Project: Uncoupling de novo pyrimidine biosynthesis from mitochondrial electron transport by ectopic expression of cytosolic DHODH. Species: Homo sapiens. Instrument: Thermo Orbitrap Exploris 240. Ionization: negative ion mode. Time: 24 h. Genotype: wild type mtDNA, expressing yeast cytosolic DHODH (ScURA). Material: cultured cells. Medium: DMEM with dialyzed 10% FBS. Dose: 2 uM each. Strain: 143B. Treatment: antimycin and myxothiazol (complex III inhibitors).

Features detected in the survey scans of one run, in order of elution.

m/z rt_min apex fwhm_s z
497.658 6.81 1.0e5 10 -
252.055 6.81 1.0e5 11 -
356.982 6.81 9.7e4 26 -
641.663 6.81 9.3e4 17 -
307.205 6.81 8.0e4 12 -
158.082 6.81 7.9e4 10 -
132.868 6.81 6.7e4 11 -
227.129 6.81 5.6e4 7 -
89.970 6.83 1.5e5 27 -
730.002 6.83 1.2e5 11 -
640.997 6.83 1.1e5 7 -
839.004 6.83 1.1e5 12 3
114.990 6.83 6.6e4 7 -
84.991 6.84 3.7e5 30 -
783.005 6.84 2.5e5 9 -
197.973 6.84 1.6e5 29 -
286.880 6.84 1.5e5 23 -
211.084 6.84 1.4e5 9 -
191.067 6.84 1.1e5 8 -
782.340 6.84 1.1e5 17 -
461.989 6.84 7.8e4 7 -
201.113 6.84 6.6e4 9 -
246.982 6.84 5.2e4 7 -
117.019 6.86 6.7e5 20 -
212.979 6.86 2.4e5 19 -
836.009 6.86 2.0e5 6 1
800.673 6.86 1.6e5 32 -
318.980 6.86 1.4e5 21 -
499.656 6.86 1.3e5 21 -
303.980 6.86 7.3e4 20 -
162.982 6.87 1.4e6 25 -
319.241 6.87 9.0e5 23 1
74.940 6.87 2.5e5 18 -
786.999 6.87 1.3e5 7 -
642.329 6.87 7.9e4 10 -
621.998 6.87 7.9e4 15 -
678.331 6.87 6.7e4 14 -
215.033 6.89 8.4e5 4 -
118.993 6.89 5.4e5 27 -
168.989 6.89 3.9e5 29 -
695.333 6.89 2.6e5 5 -
102.020 6.89 1.2e5 19 -
766.669 6.89 9.8e4 5 -
466.969 6.89 9.6e4 34 -
213.113 6.89 5.0e4 6 -
88.004 6.91 4.9e5 23 -
112.999 6.91 2.4e5 25 -
113.989 6.91 2.2e5 26 -
694.001 6.91 1.5e5 16 -
144.992 6.91 1.3e5 9 -
330.481 6.91 1.2e5 11 -
328.484 6.91 1.1e5 20 -
786.334 6.91 8.9e4 6 -
217.029 6.92 1.1e6 4 -
117.019 6.92 7.7e5 12 -
145.051 6.92 1.8e5 47 -
116.035 6.92 1.6e5 34 -
174.957 6.94 1.3e6 5 -
94.925 6.94 1.3e6 5 -
165.837 6.94 8.6e5 5 -
131.046 6.94 4.1e5 7 -
271.228 6.94 2.8e5 45 -
347.102 6.94 2.7e5 6 -
169.098 6.94 2.4e5 7 -
348.086 6.94 2.2e5 7 -
362.969 6.94 1.8e5 15 -
164.840 6.95 1.5e6 5 -
162.842 6.95 1.2e6 5 -
208.934 6.95 6.7e5 5 -
202.083 6.95 6.2e5 4 -
281.249 6.95 5.6e5 26 1
290.088 6.95 5.6e5 5 -
166.835 6.95 5.2e5 4 -
344.075 6.95 5.1e5 5 -
166.837 6.95 4.9e5 4 -
326.065 6.95 4.8e5 4 -
164.838 6.95 3.9e5 5 -
346.072 6.95 3.4e5 7 -
167.835 6.95 3.0e5 5 -
418.111 6.95 3.0e5 6 -
210.932 6.95 2.9e5 3 -
218.078 6.95 2.8e5 6 -
286.912 6.95 2.7e5 6 -
304.016 6.95 2.6e5 6 -
377.085 6.95 1.8e5 4 -
143.035 6.95 1.4e5 7 -
363.971 6.95 1.4e5 7 -
404.057 6.95 1.3e5 4 -
183.103 6.95 1.3e5 11 -
344.978 6.95 9.9e4 13 -
253.217 6.97 7.6e5 28 -
63.808 6.97 1.5e5 6 -
115.076 6.97 1.4e5 13 -
255.223 6.97 1.3e5 9 -
269.212 6.98 1.1e6 92 1
171.103 6.98 7.9e5 38 -
101.024 6.98 5.6e5 9 -
171.139 6.98 4.9e5 8 -
255.224 6.98 3.0e5 58 -
185.155 6.98 2.4e5 25 -
199.098 6.98 2.2e5 13 -
121.030 6.98 2.0e5 6 -
169.087 6.98 1.7e5 12 -
197.808 7.00 7.1e5 4 -
195.811 7.00 5.7e5 5 -
129.056 7.00 5.6e5 49 -
366.057 7.00 4.0e5 6 -
808.118 7.00 3.9e5 11 -
143.071 7.00 3.4e5 23 -
215.025 7.00 2.9e5 8 -
241.181 7.00 2.1e5 14 -
213.113 7.00 1.5e5 11 -
201.077 7.00 1.5e5 7 -
298.247 7.00 1.3e5 7 -
143.108 7.00 1.2e5 9 -
267.196 7.00 1.0e5 10 -
115.040 7.01 5.7e5 36 -
275.054 7.01 4.8e5 12 -
226.864 7.01 4.7e5 11 -
350.030 7.01 2.4e5 10 -
129.019 7.01 2.0e5 10 -
215.129 7.01 1.1e5 13 -
305.045 7.03 3.0e5 9 -
63.808 7.03 1.8e5 8 -
199.170 7.05 8.9e5 28 -
227.202 7.05 8.2e5 61 -
241.217 7.05 4.8e5 60 -
157.123 7.05 3.4e5 36 -
87.045 7.05 2.3e5 16 -
221.082 7.05 1.7e5 7 -
352.027 7.05 1.6e5 10 -
256.232 7.05 1.2e5 21 -
403.555 7.06 5.4e5 7 -
185.118 7.06 4.6e5 24 -
199.134 7.06 3.0e5 30 -
173.082 7.06 2.0e5 12 -
100.986 7.06 1.8e5 19 -
202.072 7.06 1.4e5 12 -
294.069 7.08 4.1e5 23 -
292.072 7.09 1.3e6 21 -
293.010 7.09 2.5e5 12 -
116.072 7.09 1.9e5 19 -
218.033 7.11 9.8e5 17 1
176.010 7.11 9.4e5 8 -
231.099 7.11 4.7e5 12 -
84.009 7.11 3.2e5 13 -
165.041 7.11 2.7e5 10 -
227.165 7.11 1.6e5 23 -
161.057 7.12 3.7e5 8 -
178.007 7.12 2.5e5 7 -
254.221 7.12 1.7e5 26 -
187.061 7.12 1.4e5 5 -
269.248 7.14 4.5e5 26 -
317.050 7.14 3.2e5 5 -
400.130 7.14 2.7e5 8 -
260.094 7.14 2.6e5 11 -
331.001 7.14 2.4e5 6 -
414.082 7.14 2.4e5 7 -
103.999 7.14 2.2e5 47 -
281.161 7.14 1.5e5 20 -
74.025 7.15 1.5e6 12 -
412.086 7.15 5.4e5 6 -
226.862 7.15 4.9e5 22 -
297.243 7.15 4.6e5 29 -
293.029 7.15 3.6e5 6 -
329.006 7.15 3.3e5 10 -
215.026 7.15 3.0e5 4 -
433.112 7.15 2.6e5 9 -
120.055 7.15 2.0e5 12 -
197.155 7.15 1.3e5 5 -
61.000 7.17 4.9e5 12 -
516.194 7.17 2.7e5 7 -
283.191 7.17 1.9e5 11 -
114.020 7.17 1.5e5 9 -
295.024 7.17 1.3e5 7 -
91.022 7.19 7.3e5 24 -
200.054 7.19 4.5e5 15 -
306.100 7.19 3.5e5 11 -
329.139 7.19 3.0e5 14 -
72.993 7.19 2.3e5 20 -
245.043 7.19 2.2e5 10 -
130.087 7.19 2.0e5 26 -
75.009 7.20 9.6e5 79 -
354.072 7.20 3.4e5 19 -
632.256 7.20 2.3e5 6 -
157.051 7.20 1.9e5 24 -
74.529 7.20 1.2e5 7 -
212.054 7.22 2.3e5 14 -
549.175 7.22 1.5e5 8 -
129.019 7.22 1.5e5 7 -
381.109 7.23 9.0e5 7 -
376.156 7.23 3.2e5 9 -
312.047 7.23 2.9e5 10 -
60.984 7.23 2.5e5 21 -
430.156 7.23 1.8e5 10 -
428.214 7.23 1.8e5 6 -
61.005 7.23 1.4e5 7 -
199.097 7.23 1.4e5 7 -
256.095 7.25 1.1e6 11 1
328.117 7.25 6.8e5 10 -
